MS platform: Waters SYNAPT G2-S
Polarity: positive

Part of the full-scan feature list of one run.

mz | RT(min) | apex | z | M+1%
379.704 | 0.40 | 3.0e3 | - | -
443.351 | 0.40 | 2.7e3 | - | -
687.485 | 0.40 | 2.6e3 | - | -
657.366 | 0.40 | 2.6e3 | - | -
643.461 | 0.40 | 2.5e3 | - | -
265.164 | 0.40 | 2.5e3 | - | -
889.621 | 0.40 | 2.4e3 | - | -
502.373 | 0.40 | 2.3e3 | - | -
327.229 | 0.40 | 2.2e3 | - | -
723.435 | 0.40 | 2.1e3 | - | -
731.404 | 0.40 | 2.1e3 | - | -
163.148 | 0.40 | 2.0e3 | - | -
506.315 | 0.40 | 2.0e3 | - | -
312.326 | 0.40 | 2.0e3 | - | -
413.377 | 0.40 | 2.0e3 | - | -
540.459 | 0.40 | 1.9e3 | - | -
674.469 | 0.40 | 1.9e3 | - | -
586.452 | 0.40 | 1.8e3 | - | -
431.390 | 0.40 | 1.8e3 | - | -
689.491 | 0.40 | 1.7e3 | - | -
435.199 | 0.40 | 1.7e3 | - | -
479.329 | 0.40 | 1.7e3 | - | -
663.452 | 0.41 | 5.9e4 | 1 | 45
607.390 | 0.41 | 1.3e4 | - | -
537.411 | 0.41 | 3.5e3 | - | -
325.273 | 0.41 | 3.0e3 | - | -
495.265 | 0.41 | 2.6e3 | - | -
395.367 | 0.41 | 2.3e3 | - | -
392.157 | 0.41 | 2.3e3 | - | -
247.242 | 0.41 | 2.1e3 | - | -
701.408 | 0.43 | 2.5e4 | 1 | 42
685.435 | 0.43 | 1.8e4 | 1 | 53
551.329 | 0.43 | 5.1e3 | 1 | 44
503.149 | 0.43 | 2.1e3 | - | -
371.717 | 0.45 | 2.7e3 | - | -
406.172 | 0.45 | 2.0e3 | - | -
667.542 | 0.45 | 1.5e3 | - | -
615.500 | 0.47 | 2.2e3 | - | -
653.458 | 0.47 | 2.0e3 | - | -
422.144 | 0.47 | 1.4e3 | - | -
340.356 | 0.52 | 7.5e2 | - | -
637.484 | 0.54 | 1.9e3 | - | -
616.504 | 0.54 | 1.4e3 | - | -
458.274 | 0.54 | 6.8e2 | - | -
554.373 | 0.54 | 6.5e2 | - | -
393.112 | 0.55 | 6.9e2 | - | -
648.462 | 0.55 | 6.0e2 | - | -
121.101 | 0.55 | 5.8e2 | - | -
114.965 | 0.55 | 5.3e2 | - | -
293.177 | 0.57 | 7.2e2 | - | -
121.064 | 0.57 | 6.8e2 | - | -
638.485 | 0.59 | 8.1e2 | - | -
348.071 | 0.59 | 7.3e2 | - | -
617.509 | 0.59 | 5.0e2 | - | -
537.486 | 0.60 | 1.4e3 | - | -
96.080 | 0.60 | 5.9e2 | - | -
407.126 | 0.60 | 5.4e2 | - | -
619.525 | 0.62 | 6.1e2 | - | -
857.692 | 0.64 | 8.4e2 | - | -
98.985 | 0.64 | 8.1e2 | - | -
522.596 | 0.64 | 5.9e2 | - | -
475.237 | 0.64 | 5.7e2 | - | -
383.330 | 0.67 | 8.7e2 | - | -
125.082 | 0.67 | 7.3e2 | - | -
108.056 | 0.67 | 7.0e2 | - | -
109.102 | 0.67 | 6.6e2 | - | -
175.148 | 0.67 | 6.0e2 | - | -
175.133 | 0.67 | 4.9e2 | - | -
196.155 | 0.69 | 7.1e2 | - | -
203.106 | 0.69 | 6.4e2 | - | -
563.227 | 0.69 | 5.3e2 | - | -
157.047 | 0.69 | 5.0e2 | - | -
322.181 | 0.71 | 7.9e2 | - | -
635.497 | 0.71 | 7.5e2 | - | -
167.035 | 0.71 | 6.9e2 | - | -
435.200 | 0.71 | 5.9e2 | - | -
383.127 | 0.71 | 5.5e2 | - | -
274.109 | 0.71 | 5.4e2 | - | -
577.516 | 0.72 | 9.7e2 | - | -
191.129 | 0.72 | 7.5e2 | - | -
158.041 | 0.72 | 5.7e2 | - | -
179.093 | 0.72 | 5.7e2 | - | -
220.051 | 0.72 | 4.8e2 | - | -
256.061 | 0.74 | 7.7e2 | - | -
721.557 | 0.74 | 7.4e2 | - | -
117.070 | 0.74 | 5.9e2 | - | -
436.774 | 0.74 | 5.6e2 | - | -
192.929 | 0.74 | 5.3e2 | - | -
300.874 | 0.74 | 5.3e2 | - | -
355.284 | 0.74 | 5.3e2 | - | -
147.067 | 0.74 | 5.0e2 | - | -
669.621 | 0.76 | 6.9e2 | - | -
391.283 | 0.76 | 6.4e2 | - | -
259.963 | 0.76 | 4.3e2 | - | -
603.529 | 0.78 | 8.3e2 | - | -
1194.815 | 0.78 | 5.6e2 | - | -
166.959 | 0.78 | 4.4e2 | - | -
96.938 | 0.78 | 3.9e2 | - | -
251.237 | 0.79 | 6.8e2 | - | -
557.278 | 0.79 | 6.5e2 | - | -
789.635 | 0.79 | 5.8e2 | - | -
490.214 | 0.79 | 4.4e2 | - | -
652.413 | 0.83 | 1.4e3 | - | -
213.889 | 0.83 | 1.1e3 | - | -
141.068 | 0.83 | 8.4e2 | - | -
521.335 | 0.83 | 7.2e2 | - | -
181.108 | 0.83 | 5.1e2 | - | -
131.987 | 0.83 | 4.3e2 | - | -
538.399 | 0.85 | 6.0e2 | - | -
145.102 | 0.85 | 5.1e2 | - | -
113.059 | 0.86 | 5.9e2 | - | -
495.437 | 0.88 | 5.9e2 | - | -
89.060 | 0.90 | 7.6e2 | - | -
